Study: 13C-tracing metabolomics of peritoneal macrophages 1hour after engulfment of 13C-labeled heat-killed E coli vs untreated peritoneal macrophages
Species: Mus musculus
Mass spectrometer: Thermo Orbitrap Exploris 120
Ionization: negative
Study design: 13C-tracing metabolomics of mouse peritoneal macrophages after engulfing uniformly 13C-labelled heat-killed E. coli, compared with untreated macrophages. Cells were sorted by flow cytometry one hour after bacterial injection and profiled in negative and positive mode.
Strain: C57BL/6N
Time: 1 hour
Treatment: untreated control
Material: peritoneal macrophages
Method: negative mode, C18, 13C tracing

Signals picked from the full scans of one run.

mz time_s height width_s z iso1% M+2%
257.176 118 8.2e5 4 1 16 -
877.371 118 7.8e5 2 1 57 -
871.691 118 4.0e5 17 - - -
679.407 118 3.1e5 1 - - -
411.242 118 2.8e5 2 - - -
421.203 118 2.6e5 2 - - -
357.265 118 1.9e5 1 - - -
201.113 118 1.6e5 6 - - -
71.014 118 1.2e5 1 - - -
524.299 118 6.6e5 2 1 36 -
270.208 118 4.4e5 2 - - -
284.223 118 4.1e5 2 - - -
459.260 118 3.4e5 12 - - -
399.239 118 3.3e5 13 - - -
455.266 118 2.7e5 9 - - -
221.155 118 2.1e5 2 - - -
416.237 118 1.8e5 6 - - -
352.202 118 1.6e5 1 - - -
747.566 119 7.4e5 14 - - -
764.544 119 6.2e5 15 - - -
236.105 119 2.6e5 1 - - -
267.160 119 2.5e5 5 - - -
363.166 119 1.8e5 2 - - -
333.192 119 1.4e5 1 - - -
84.621 119 1.4e5 7 - - -
573.292 119 1.2e5 5 - - -
269.176 119 6.7e5 6 - - -
208.061 119 3.0e5 2 - - -
403.270 119 2.3e5 5 - - -
381.247 119 2.2e5 2 - - -
557.297 119 1.8e5 10 - - -
527.286 119 1.6e5 9 - - -
531.318 119 1.4e5 5 - - -
161.046 119 1.2e5 4 - - -
353.216 119 8.0e5 2 - - -
580.362 119 7.7e5 2 1 29 -
401.218 119 7.2e5 11 - - -
387.239 119 4.6e5 7 - - -
313.202 119 4.3e5 4 - - -
457.245 119 4.1e5 10 - - -
297.047 119 3.7e5 2 - - -
389.292 119 3.7e5 5 - - -
291.160 119 2.7e5 3 - - -
872.694 119 2.4e5 27 - - -
503.286 119 2.1e5 12 - - -
439.234 119 1.8e5 7 - - -
287.114 119 1.8e5 2 - - -
395.208 119 1.7e5 4 - - -
360.175 119 1.5e5 2 - - -
819.496 119 1.4e5 2 - - -
329.197 119 7.9e5 6 - - -
321.211 119 7.0e5 1 - - -
425.258 119 6.9e5 2 - - -
405.213 119 6.7e5 2 1 25 -
748.569 119 3.5e5 11 - - -
963.408 119 3.4e5 1 - - -
166.051 119 2.6e5 2 - - -
499.255 119 2.5e5 12 - - -
411.203 119 2.4e5 10 - - -
160.038 119 1.4e5 4 - - -
453.250 119 1.3e5 2 - - -
387.287 120 3.7e5 2 - - -
351.221 120 3.3e5 2 - - -
455.229 120 2.5e5 11 - - -
557.461 120 2.3e5 1 - - -
629.354 120 1.9e5 2 - - -
461.276 120 1.9e5 15 - - -
425.218 120 1.5e5 6 - - -
439.255 120 1.2e5 2 - - -
203.092 120 1.2e5 2 - - -
489.279 120 5.1e5 2 1 34 -
403.234 120 4.0e5 9 - - -
385.223 120 3.8e5 14 - - -
571.313 120 3.5e5 2 - - -
355.213 120 3.2e5 10 - - -
473.275 120 2.6e5 4 - - -
513.309 120 2.1e5 2 - - -
513.271 120 1.8e5 9 - - -
545.297 120 1.6e5 4 - - -
587.344 120 1.6e5 2 - - -
470.286 120 1.6e5 3 - - -
433.245 120 1.5e5 6 - - -
559.312 120 1.4e5 3 - - -
255.088 120 1.3e5 4 - - -
443.142 120 6.1e5 18 - - -
301.202 120 4.0e5 2 - - -
776.543 120 3.6e5 17 - - -
217.181 120 3.0e5 2 - - -
215.051 120 3.0e5 2 - - -
500.279 120 2.3e5 3 - - -
557.334 120 1.5e5 5 - - -
608.321 120 1.4e5 2 - - -
463.255 120 1.2e5 2 - - -
543.318 120 1.1e5 5 - - -
361.223 121 2.2e5 4 - - -
845.675 121 1.7e5 10 - - -
715.512 121 1.0e5 2 - - -
211.127 121 4.9e5 6 - - -
311.117 121 3.6e5 8 - - -
155.108 121 3.6e5 5 - - -
237.150 121 3.0e5 3 - - -
273.171 121 2.4e5 2 - - -
331.213 121 2.2e5 12 - - -
805.616 121 2.1e5 6 - - -
743.543 121 1.6e5 2 - - -
327.218 121 4.4e5 8 - - -
281.176 121 4.3e5 2 - - -
375.239 121 3.9e5 2 - - -
449.312 121 2.6e5 2 - - -
477.271 121 1.6e5 5 - - -
153.092 121 1.3e5 2 - - -
327.254 121 3.6e5 2 - - -
501.271 121 3.3e5 13 - - -
437.268 121 2.5e5 4 - - -
842.591 121 2.3e5 12 - - -
531.318 121 1.6e5 2 - - -
511.255 121 1.3e5 2 - - -
275.223 121 1.2e5 2 - - -
792.577 122 7.1e5 20 1 63 -
443.196 122 5.5e5 14 - - -
765.548 122 3.4e5 16 - - -
315.218 122 3.4e5 3 - - -
759.566 122 3.3e5 9 1 53 -
357.123 122 3.0e5 10 - - -
483.297 122 1.7e5 7 - - -
297.244 122 1.5e5 5 - - -
271.192 122 7.7e5 2 - - -
347.207 122 4.0e5 2 - - -
804.576 122 3.0e5 15 - - -
373.223 122 3.0e5 16 - - -
431.265 122 2.0e5 13 - - -
814.559 122 1.6e5 3 - - -
803.564 122 1.2e5 6 - - -
212.075 122 1.1e5 1 - - -
585.328 122 6.8e5 2 1 38 -
959.521 122 4.6e5 5 - - -
445.187 122 3.1e5 1 - - -
421.148 122 2.5e5 15 - - -
778.560 122 2.3e5 7 - - -
832.607 122 1.7e5 4 - - -
421.263 122 1.6e5 10 - - -
447.260 122 1.6e5 7 - - -
300.190 122 1.3e5 1 - - -
384.176 122 1.2e5 3 - - -
763.531 122 1.1e5 4 - - -
778.596 122 1.0e5 2 - - -
389.292 122 7.6e5 5 - - -
732.482 122 3.4e5 9 1 50 -
413.255 122 3.1e5 5 - - -
435.278 122 2.7e5 17 - - -
777.548 122 2.0e5 12 - - -
245.176 122 1.8e5 2 - - -
515.323 122 1.6e5 5 - - -
97.328 123 2.8e5 5 - - -
515.286 123 2.3e5 17 - - -
405.268 123 1.8e5 14 - - -
403.252 123 1.8e5 9 - - -
868.606 123 1.8e5 8 - - -
397.260 123 1.8e5 9 - - -
805.579 123 1.6e5 11 - - -
243.087 123 1.1e5 3 - - -
305.176 123 6.1e5 2 - - -
357.228 123 4.4e5 9 - - -
789.612 123 1.9e5 13 - - -
503.250 123 1.3e5 3 - - -
229.145 123 5.8e5 6 - - -
163.076 123 4.7e5 2 - - -
395.244 123 4.2e5 1 - - -
758.498 123 4.1e5 11 - - -
191.108 123 3.2e5 2 - - -
945.510 123 2.9e5 6 2 122 -
808.513 123 2.6e5 9 1 79 -
813.548 123 2.3e5 12 - - -
531.281 123 1.9e5 14 - - -
559.313 123 1.5e5 4 - - -
497.276 123 1.2e5 4 - - -
958.518 124 5.8e5 6 2 105 -
819.595 124 5.2e5 26 1 35 -
499.292 124 2.0e5 13 - - -
471.296 124 2.0e5 15 - - -
353.234 124 1.7e5 8 - - -
412.171 124 1.6e5 2 - - -
489.270 124 1.6e5 4 - - -
499.328 124 1.3e5 2 - - -
99.009 124 1.3e5 1 - - -
444.142 124 1.3e5 5 - - -
960.024 124 2.8e5 5 - - -
443.265 124 2.7e5 11 - - -
223.134 124 2.5e5 2 - - -
369.228 124 2.3e5 9 - - -
501.307 124 1.8e5 7 - - -
403.270 124 1.3e5 5 - - -
459.296 124 1.2e5 4 - - -
289.129 124 1.1e5 2 - - -
371.138 124 5.8e5 14 - - -
287.187 124 4.6e5 2 - - -
377.299 124 4.5e5 8 - - -
528.273 124 4.3e5 4 1 31 -
426.187 124 2.6e5 5 - - -
759.501 124 2.3e5 10 - - -
